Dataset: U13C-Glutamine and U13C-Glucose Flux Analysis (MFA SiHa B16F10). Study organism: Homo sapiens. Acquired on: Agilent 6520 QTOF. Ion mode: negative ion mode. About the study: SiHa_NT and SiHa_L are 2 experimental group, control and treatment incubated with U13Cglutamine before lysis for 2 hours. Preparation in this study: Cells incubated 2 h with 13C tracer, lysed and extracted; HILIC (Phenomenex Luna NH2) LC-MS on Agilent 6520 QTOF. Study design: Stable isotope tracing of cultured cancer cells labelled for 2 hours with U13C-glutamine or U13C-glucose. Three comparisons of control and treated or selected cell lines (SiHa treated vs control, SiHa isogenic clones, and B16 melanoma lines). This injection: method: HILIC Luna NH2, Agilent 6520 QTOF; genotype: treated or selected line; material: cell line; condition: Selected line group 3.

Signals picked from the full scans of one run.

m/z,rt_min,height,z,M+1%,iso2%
380.905,23.25,6.2e3,-,-,-
318.888,23.30,7.9e3,-,-,-
500.839,23.35,1.0e4,-,-,-
439.876,23.42,8.3e3,-,-,-
194.928,23.42,5.4e3,-,-,-
517.852,23.55,8.8e3,-,-,-
580.814,23.60,6.0e3,-,-,-
337.898,23.84,2.7e4,-,-,-
194.938,23.89,5.3e3,-,-,-
413.857,24.02,5.3e3,-,-,-
336.899,24.07,1.1e5,-,-,-
415.874,24.07,6.1e3,-,-,-
980.019,24.17,1.1e6,1,22,4
1040.041,24.17,2.2e5,1,26,5
805.986,24.17,1.6e5,1,17,-
119.036,24.17,1.6e5,1,6,-
966.002,24.17,1.2e5,1,28,-
955.973,24.17,6.2e4,1,20,35
982.996,24.17,3.3e4,-,-,-
1001.920,24.17,2.2e4,-,-,-
999.923,24.17,2.1e4,-,-,-
705.992,24.17,1.8e4,-,-,-
691.976,24.17,1.2e4,-,-,-
1176.236,24.17,1.1e4,-,-,-
996.011,24.17,9.4e3,1,22,-
880.021,24.17,9.1e3,-,-,-
261.061,24.17,8.6e3,-,-,-
1030.014,24.17,7.3e3,-,-,-
1033.986,24.17,5.4e3,-,-,-
335.902,24.24,2.7e4,-,-,-
578.816,24.27,1.6e4,-,-,-
638.783,24.30,5.9e3,-,-,-
577.819,24.37,7.2e3,-,-,-
579.816,24.49,7.3e3,-,-,-
413.858,24.52,5.2e3,-,-,-
458.830,24.57,5.6e3,-,-,-
338.897,24.59,2.0e4,-,-,-
395.868,24.65,1.8e4,-,-,-
136.937,24.70,3.4e4,-,-,-
154.947,24.77,1.4e5,-,-,-
173.958,24.77,2.3e4,-,-,-
174.956,24.79,1.9e4,1,8,-
457.832,24.79,7.2e3,-,-,-
396.865,24.82,7.2e4,-,-,-
274.881,24.82,1.4e4,-,-,-
413.859,24.92,5.3e3,-,-,-
398.863,25.02,1.7e4,-,-,-
656.792,25.10,6.6e3,-,-,-
413.857,25.12,5.1e3,-,-,-
155.947,25.45,1.6e4,-,-,-
234.922,25.45,9.3e3,-,-,-
194.936,25.60,4.9e3,-,-,-
413.854,25.80,5.0e3,-,-,-
233.924,25.89,9.5e3,-,-,-
119.036,25.90,2.2e4,-,-,-
1040.039,25.90,2.1e4,1,27,-
805.986,25.90,1.9e4,1,18,-
966.002,25.90,1.3e4,1,30,-
414.874,25.99,1.8e4,-,-,-
455.835,25.99,4.9e3,-,-,-
397.865,26.07,2.2e4,-,-,-
214.913,26.12,5.2e3,-,-,-
473.845,26.14,1.3e4,-,-,-
533.812,26.14,5.5e3,-,-,-
156.946,26.22,1.2e4,-,-,-
311.902,26.22,6.4e3,-,-,-
476.840,26.24,1.5e4,-,-,-
372.866,26.29,5.2e3,-,-,-
413.856,26.34,5.2e3,-,-,-
456.832,26.37,1.9e4,-,-,-
172.958,26.39,2.2e5,-,-,-
535.808,26.40,9.5e3,-,-,-
412.824,26.45,1.6e4,-,-,-
371.868,26.45,6.5e3,-,-,-
536.807,26.52,7.5e3,-,-,-
980.017,26.54,4.0e5,1,21,4
119.036,26.54,6.0e4,-,-,-
1040.040,26.54,5.3e4,-,-,-
805.985,26.54,5.0e4,1,18,-
966.000,26.54,3.8e4,-,-,-
955.972,26.54,1.7e4,1,20,36
705.989,26.54,6.0e3,-,-,-
999.918,26.54,6.0e3,-,-,-
1001.920,26.54,5.3e3,-,-,-
352.858,26.55,1.9e4,-,-,-
312.898,26.55,6.4e3,-,-,-
335.911,26.60,2.4e4,-,-,-
174.963,26.60,1.8e4,-,-,-
476.848,26.60,1.6e4,-,-,-
312.907,26.60,6.4e3,1,21,-
656.797,26.60,5.8e3,-,-,-
519.855,26.60,5.7e3,-,-,-
306.084,26.60,5.6e3,-,-,-
455.842,26.60,4.9e3,-,-,-
172.965,26.62,2.2e5,-,-,-
292.899,26.62,7.6e4,-,-,-
474.842,26.62,5.4e4,-,-,-
310.909,26.62,3.0e4,-,-,-
173.965,26.62,2.3e4,-,-,-
398.871,26.62,1.6e4,-,-,-
